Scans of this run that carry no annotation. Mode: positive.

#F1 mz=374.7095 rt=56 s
(70.0654 7)
(98.0606 5)
(151.0639 5)
(155.0820 4)
(226.0865 11)
(227.0945 59)
(228.1018 26)
(229.1050 4)
(242.1181 100)
(243.1215 20)
(244.1286 10)
(286.1097 8)
(287.1152 32)
(288.1195 9)

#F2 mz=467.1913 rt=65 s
(70.0655 27)
(127.0867 28)
(155.0820 29)
(288.1183 100)
(323.1275 27)
(332.1330 34)
(388.1610 18)
(403.1624 45)
(403.6583 22)
(421.1578 18)
(444.6798 53)
(458.6765 55)
(459.1794 39)
(467.1883 78)

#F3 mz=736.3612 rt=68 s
(110.0714 19)
(197.1031 12)
(214.1301 12)
(257.1266 12)
(258.1099 12)
(585.3019 9)
(585.8024 10)
(599.2963 12)
(607.8107 11)
(608.3085 11)
(663.3264 14)
(663.8234 10)
(727.8497 11)
(736.3610 100)

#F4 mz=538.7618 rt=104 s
(70.0669 9)
(126.0541 8)
(127.0884 39)
(130.0497 7)
(147.0771 33)
(155.0808 42)
(181.0970 7)
(226.1194 15)
(227.1030 19)
(244.1296 100)
(323.1789 7)
(340.1617 7)
(454.2010 11)
(477.2442 8)

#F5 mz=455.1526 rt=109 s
(70.0655 8)
(110.0712 15)
(115.0857 8)
(116.0718 8)
(127.0519 10)
(155.0473 9)
(155.0865 8)
(226.1207 11)
(227.1048 10)
(244.1305 20)
(266.1087 8)
(283.1449 8)
(448.1998 11)
(455.1530 100)

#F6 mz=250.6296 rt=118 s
(110.0638 4)
(130.0648 6)
(142.0634 4)
(149.0799 4)
(150.0582 5)
(158.0625 7)
(159.0647 6)
(170.0605 26)
(176.0705 44)
(177.0747 5)
(204.0659 100)
(205.0707 8)
(232.0609 18)

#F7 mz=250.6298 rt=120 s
(107.0488 4)
(130.0635 7)
(135.0501 5)
(144.0786 4)
(158.0614 6)
(163.0372 5)
(170.0602 11)
(176.0709 41)
(177.0743 4)
(204.0656 100)
(205.0704 12)
(206.0722 6)
(232.0620 19)
(233.0644 3)

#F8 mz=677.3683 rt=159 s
(70.0661 21)
(126.0566 16)
(127.0885 75)
(129.1043 18)
(155.0840 100)
(156.0869 8)
(195.1159 14)
(226.1224 21)
(244.1335 30)
(252.1385 22)
(283.1454 12)
(283.1819 13)
(349.1924 8)
(380.2340 20)

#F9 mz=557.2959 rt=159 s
(70.0663 25)
(126.0572 12)
(129.1042 21)
(183.0797 21)
(226.1219 34)
(244.1328 52)
(266.1173 100)
(267.1206 16)
(283.1452 12)
(335.1759 20)
(363.1707 14)
(376.2130 16)
(411.2425 24)
(508.2958 31)

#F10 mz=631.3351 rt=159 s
(70.0658 49)
(110.0728 29)
(126.0567 38)
(127.0885 34)
(129.1045 39)
(155.0838 56)
(195.1156 29)
(244.1325 100)
(283.1812 65)
(380.2337 66)
(477.2893 29)
(496.2708 56)
(526.3070 36)
(623.3604 79)

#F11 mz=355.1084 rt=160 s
(117.0352 6)
(135.0461 16)
(145.0306 16)
(163.0416 100)
(164.0450 8)

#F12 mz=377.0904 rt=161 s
(110.0725 9)
(117.0328 5)
(135.0459 9)
(145.0311 5)
(163.0424 43)
(164.0479 4)
(179.0367 6)
(185.0246 10)
(195.0898 27)
(197.0462 8)
(215.0561 36)
(331.0870 5)
(359.0804 16)
(377.0893 100)

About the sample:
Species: Homo sapiens
Acquired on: maXis
Material: saliva
Extract: methanol
Time: time point 4
Title: SEED - Saliva Metabolomics
Tags: SEED, Saliva
